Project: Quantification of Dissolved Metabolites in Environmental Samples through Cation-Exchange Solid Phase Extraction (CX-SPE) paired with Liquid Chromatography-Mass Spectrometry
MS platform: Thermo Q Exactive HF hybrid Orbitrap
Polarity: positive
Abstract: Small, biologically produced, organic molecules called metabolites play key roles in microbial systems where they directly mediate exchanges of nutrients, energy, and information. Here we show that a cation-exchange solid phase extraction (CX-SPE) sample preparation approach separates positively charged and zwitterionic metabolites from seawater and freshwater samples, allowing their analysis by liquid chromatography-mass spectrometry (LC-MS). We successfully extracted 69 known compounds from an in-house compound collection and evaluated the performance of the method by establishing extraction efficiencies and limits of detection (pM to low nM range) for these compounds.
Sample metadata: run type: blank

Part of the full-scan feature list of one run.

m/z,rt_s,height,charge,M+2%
420.121,487,5.5e4,-,-
297.159,487,5.0e4,-,-
512.504,488,1.4e4,-,-
220.169,488,1.3e4,-,-
112.062,489,7.1e4,-,-
106.053,489,5.0e4,-,-
236.129,489,4.2e4,-,-
133.064,489,3.3e4,-,-
152.071,489,1.9e4,-,-
187.144,489,1.8e4,-,-
108.045,489,1.7e4,-,-
105.034,489,1.4e4,-,-
120.081,490,2.4e4,-,-
170.100,490,1.7e4,-,-
70.041,491,2.1e4,-,-
316.188,491,1.3e4,-,-
257.153,492,4.1e4,-,-
85.051,492,2.3e4,-,-
144.081,492,1.8e4,-,-
411.261,492,1.6e4,-,-
256.264,492,1.5e4,-,-
125.038,492,1.4e4,-,-
394.190,492,1.3e4,-,-
678.997,493,3.9e4,-,-
132.056,493,1.8e4,-,-
151.033,493,1.6e4,-,-
212.324,493,1.6e4,-,-
174.001,493,1.5e4,-,-
77.039,493,1.5e4,-,-
103.956,493,1.5e4,-,-
324.077,494,1.7e4,-,-
86.097,494,1.5e4,-,-
106.053,495,6.4e4,-,-
398.125,495,2.3e4,-,-
317.171,495,1.9e4,-,-
657.255,495,1.9e4,-,-
97.051,495,1.8e4,-,-
254.064,495,1.8e4,-,-
312.144,495,1.5e4,-,-
355.935,496,3.4e4,-,-
